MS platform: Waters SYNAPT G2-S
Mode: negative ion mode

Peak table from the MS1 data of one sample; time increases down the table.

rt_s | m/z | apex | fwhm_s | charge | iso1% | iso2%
812 | 150.915 | 1.1e3 | 15 | - | - | -
812 | 173.997 | 1.0e3 | 8 | 2 | 24 | -
812 | 136.910 | 8.7e2 | 5 | - | - | -
812 | 298.826 | 7.3e2 | 14 | - | - | -
812 | 215.992 | 6.8e2 | 10 | - | - | -
812 | 170.870 | 6.4e2 | 7 | - | - | -
812 | 318.891 | 3.0e2 | 10 | - | - | -
813 | 102.948 | 1.8e3 | 14 | - | - | -
813 | 411.979 | 1.1e3 | 21 | 1 | 26 | -
813 | 262.858 | 8.7e2 | 9 | - | - | -
813 | 482.789 | 7.8e2 | 8 | - | - | -
813 | 276.897 | 7.3e2 | 13 | - | - | -
813 | 166.910 | 6.2e2 | 13 | - | - | -
813 | 182.897 | 6.0e2 | 8 | - | - | -
813 | 308.863 | 5.3e2 | 10 | - | - | -
813 | 294.831 | 4.6e2 | 13 | - | - | -
813 | 330.808 | 4.2e2 | 6 | - | - | -
813 | 486.769 | 3.9e2 | 11 | - | - | -
813 | 328.828 | 3.8e2 | 9 | - | - | -
813 | 484.791 | 3.8e2 | 9 | - | - | -
813 | 612.746 | 2.9e2 | 7 | - | - | -
813 | 438.955 | 2.9e2 | 18 | - | - | -
814 | 336.859 | 4.5e3 | 8 | 1 | 11 | -
814 | 146.938 | 3.4e3 | 12 | - | - | -
814 | 194.905 | 1.8e3 | 16 | - | - | -
814 | 342.816 | 1.8e3 | 12 | 1 | 13 | 15
814 | 466.818 | 8.4e2 | 12 | - | - | -
814 | 476.777 | 7.1e2 | 9 | - | - | -
814 | 408.789 | 6.6e2 | 7 | - | - | -
814 | 554.722 | 6.3e2 | 8 | - | - | -
814 | 258.993 | 6.1e2 | 7 | - | - | -
814 | 335.862 | 5.9e2 | 10 | - | - | -
814 | 340.855 | 5.3e2 | 11 | - | - | -
814 | 189.932 | 3.4e2 | 12 | - | - | -
814 | 218.868 | 3.2e2 | 9 | - | - | -
814 | 231.015 | 2.8e2 | 8 | - | - | -
814 | 421.797 | 2.8e2 | 7 | - | - | -
815 | 196.885 | 1.8e3 | 29 | - | - | -
815 | 340.836 | 1.7e3 | 12 | 1 | 20 | 28
815 | 240.911 | 8.5e2 | 17 | - | - | -
815 | 334.864 | 5.3e2 | 10 | - | - | -
815 | 303.862 | 5.2e2 | 11 | - | - | -
815 | 292.869 | 4.7e2 | 7 | - | - | -
815 | 408.824 | 4.4e2 | 9 | - | - | -
815 | 346.792 | 3.1e2 | 8 | - | - | -
816 | 307.856 | 1.2e3 | 13 | - | - | -
816 | 258.916 | 4.6e2 | 14 | - | - | -
816 | 324.864 | 3.4e2 | 21 | - | - | -
816 | 148.900 | 3.3e2 | 14 | - | - | -
816 | 282.853 | 3.1e2 | 15 | - | - | -
816 | 297.829 | 3.0e2 | 7 | - | - | -
818 | 152.895 | 2.8e3 | 20 | 1 | 7 | -
818 | 168.890 | 1.3e3 | 24 | - | - | -
818 | 263.866 | 8.4e2 | 14 | - | - | -
818 | 326.843 | 7.6e2 | 13 | - | - | -
818 | 453.788 | 4.2e2 | 10 | - | - | -
818 | 196.921 | 3.7e2 | 15 | - | - | -
818 | 410.807 | 3.7e2 | 4 | - | - | -
818 | 311.832 | 3.0e2 | 13 | - | - | -
819 | 112.985 | 4.6e2 | 8 | - | - | -
820 | 264.872 | 7.1e2 | 21 | - | - | -
822 | 217.861 | 4.2e2 | 15 | - | - | -
822 | 352.855 | 3.8e2 | 17 | - | - | -
823 | 235.926 | 9.9e2 | 32 | - | - | -
823 | 151.923 | 3.4e2 | 11 | - | - | -
823 | 170.889 | 3.4e2 | 18 | - | - | -
824 | 145.931 | 1.9e3 | 39 | - | - | -
824 | 239.903 | 8.1e2 | 39 | - | - | -
824 | 101.941 | 6.9e2 | 21 | - | - | -
824 | 154.895 | 3.3e2 | 17 | - | - | -
825 | 207.932 | 6.2e2 | 10 | - | - | -
825 | 242.944 | 3.0e2 | 9 | - | - | -
825 | 313.814 | 2.9e2 | 10 | - | - | -
827 | 195.913 | 5.3e2 | 25 | - | - | -
828 | 371.842 | 4.7e2 | 19 | - | - | -
829 | 235.927 | 9.8e2 | 19 | - | - | -
830 | 153.903 | 3.9e2 | 28 | - | - | -
832 | 289.885 | 2.8e2 | 20 | - | - | -
836 | 245.860 | 1.3e3 | 45 | - | - | -
836 | 151.887 | 4.3e2 | 16 | - | - | -
836 | 170.888 | 3.5e2 | 18 | - | - | -
837 | 248.847 | 8.0e2 | 24 | - | - | -
837 | 315.827 | 7.9e2 | 39 | - | - | -
837 | 272.825 | 3.0e2 | 8 | - | - | -
838 | 358.810 | 3.3e2 | 24 | - | - | -
838 | 368.797 | 3.2e2 | 50 | - | - | -
839 | 197.892 | 9.3e2 | 36 | - | - | -
839 | 272.829 | 3.3e2 | 29 | - | - | -
840 | 241.883 | 1.7e3 | 44 | - | - | -
840 | 365.810 | 4.9e2 | 25 | - | - | -
841 | 270.829 | 1.2e3 | 49 | - | - | -
841 | 377.797 | 3.5e2 | 19 | - | - | -
843 | 291.865 | 5.9e2 | 24 | - | - | -
844 | 367.789 | 5.1e2 | 38 | - | - | -
846 | 332.800 | 3.1e2 | 37 | - | - | -
846 | 213.888 | 3.1e2 | 18 | - | - | -
847 | 389.771 | 5.9e2 | 30 | - | - | -
847 | 250.846 | 3.1e2 | 9 | - | - | -
848 | 247.839 | 2.6e3 | 42 | - | - | -
850 | 330.842 | 7.2e2 | 33 | - | - | -
